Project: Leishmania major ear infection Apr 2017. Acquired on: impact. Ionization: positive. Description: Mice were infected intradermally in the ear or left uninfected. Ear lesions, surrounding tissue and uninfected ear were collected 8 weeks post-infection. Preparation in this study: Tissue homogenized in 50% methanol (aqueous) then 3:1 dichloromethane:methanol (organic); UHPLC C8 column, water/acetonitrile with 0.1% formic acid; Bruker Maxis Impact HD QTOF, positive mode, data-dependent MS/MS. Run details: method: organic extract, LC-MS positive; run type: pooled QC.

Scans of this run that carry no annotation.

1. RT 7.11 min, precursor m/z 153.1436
153.144=100 80.060=15 109.068=8 125.112=8 85.034=7

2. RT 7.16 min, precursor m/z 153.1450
153.143=100 109.089=13 96.086=8 124.082=8 137.074=4

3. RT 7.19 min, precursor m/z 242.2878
242.288=100 129.053=12 95.028=12 213.139=10 146.050=6 77.013=5 130.052=5 148.079=5 157.073=5 227.089=4

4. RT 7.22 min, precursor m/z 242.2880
242.289=100 85.108=16 95.022=13 113.021=13 158.144=12 147.044=10 228.143=10 97.060=8 129.051=7 101.047=6 218.867=6 176.092=4

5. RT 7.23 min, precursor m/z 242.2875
242.288=100 113.024=13 184.898=13 79.029=12 157.080=10 155.125=10 129.055=9 100.118=9 111.046=8 85.110=7 77.010=7 116.054=6 115.018=6 151.068=5

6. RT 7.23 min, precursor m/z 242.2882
242.287=100 129.053=24 95.086=9 85.108=8 115.027=7 112.995=6 118.035=6 113.023=5

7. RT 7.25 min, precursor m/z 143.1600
121.971=100 100.119=23 85.083=12 131.964=10 98.958=5

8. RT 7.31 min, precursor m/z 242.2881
242.287=100 129.053=20 222.919=12 86.111=9 130.052=8 138.109=7 85.109=7 113.024=7 202.127=6

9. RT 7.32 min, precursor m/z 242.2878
242.285=100 113.022=14 137.104=10 145.047=8 111.040=7 176.085=6

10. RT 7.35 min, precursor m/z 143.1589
121.972=100 131.968=19 100.118=12 85.067=6 114.122=4

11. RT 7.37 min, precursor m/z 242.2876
242.289=100 145.050=19 144.926=19 202.106=12 147.052=11 149.052=11 113.015=9 201.045=8 129.058=8 223.172=8

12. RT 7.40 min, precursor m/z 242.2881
242.290=100 129.053=42 157.095=13 85.110=11 202.115=11 111.043=10 131.035=10 147.050=9 99.035=9 130.038=8 133.078=8 99.050=8 89.045=7 93.076=7

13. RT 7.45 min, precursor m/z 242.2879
242.286=100 85.107=32 113.049=11 95.015=10 133.030=9 113.024=8 139.082=8 129.049=8 223.163=7 145.043=4

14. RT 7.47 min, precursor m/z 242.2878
242.288=100 129.053=12 113.019=6 132.033=6 112.039=5 145.047=5 123.083=4 135.091=4 126.132=4 129.031=3

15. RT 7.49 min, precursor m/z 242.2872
242.289=100 130.075=18 115.021=12 131.032=12 129.036=12 85.109=10 133.082=10 113.024=9 129.054=9 157.080=8 240.730=7 90.984=7 79.007=4 119.072=4

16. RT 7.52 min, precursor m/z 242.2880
242.288=100 113.021=13 85.106=12 144.945=12 143.073=11 79.061=10 131.034=9 145.089=8 129.055=7 126.134=6 145.049=6 147.048=5 202.092=5

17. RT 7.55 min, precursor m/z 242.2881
242.288=100 129.055=11 107.059=8 175.093=6 113.020=5 183.216=5 145.046=5 148.117=4 213.103=4 173.105=4 147.044=4 130.057=4

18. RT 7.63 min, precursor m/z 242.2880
242.289=100 85.110=21 131.032=12 147.044=10 113.024=9 183.108=6 223.170=6 161.079=6

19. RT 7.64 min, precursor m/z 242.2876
242.289=100 129.056=11 106.070=9 84.058=8 113.018=7 85.100=7 114.023=7 139.107=6 197.119=6 147.042=6 131.031=6 145.054=4

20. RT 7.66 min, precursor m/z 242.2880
242.286=100 113.022=10 85.108=7 129.053=6 115.017=5 130.980=4 189.098=4

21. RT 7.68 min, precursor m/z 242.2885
242.287=100 129.049=14 175.110=9 131.037=8 110.067=7 168.082=5

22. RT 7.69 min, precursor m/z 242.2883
242.288=100 129.057=10 113.025=7 132.993=6 99.052=6 148.044=6 160.093=6 227.147=6 86.116=5 163.085=5 85.109=5 115.060=5 223.160=4

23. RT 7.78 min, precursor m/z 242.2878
242.288=100 129.054=17 85.108=15 130.054=9 160.078=8 202.112=8 131.037=7 211.115=7 115.055=7 91.036=6 120.036=5 143.063=5 223.168=5 225.142=4

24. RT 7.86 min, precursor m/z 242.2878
242.287=100 129.056=23 121.030=12 128.048=8 77.012=8 207.132=6 131.032=6 146.046=6 85.109=5 96.003=5 147.045=5

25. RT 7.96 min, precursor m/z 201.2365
128.147=100 100.120=46 98.104=23 102.099=14 113.127=10 85.096=8 140.065=8 84.089=5 129.154=4

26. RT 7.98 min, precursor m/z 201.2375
128.149=100 112.084=15 100.125=12 128.107=12

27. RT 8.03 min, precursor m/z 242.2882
242.286=100 126.118=18 93.045=8 132.071=8 160.092=8 109.085=7 105.050=6 147.042=6 223.164=6 113.020=6 129.034=6 134.063=6 216.100=3

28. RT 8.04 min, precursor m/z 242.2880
242.285=100 147.046=11 129.054=8 107.055=7 145.042=7 100.117=6 172.988=6 95.014=6 107.973=5 113.023=4 223.168=4

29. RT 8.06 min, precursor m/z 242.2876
242.287=100 149.141=18 147.041=17 94.042=16 105.063=16 100.119=14 167.085=13 85.109=12 111.042=12 158.073=11 113.028=8 164.071=8 175.088=6 129.050=5

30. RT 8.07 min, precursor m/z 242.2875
242.288=100 111.045=16 129.044=9 134.076=8 223.159=8 227.177=8 95.013=7 145.043=7 228.091=6 98.100=6 146.044=6 145.031=5
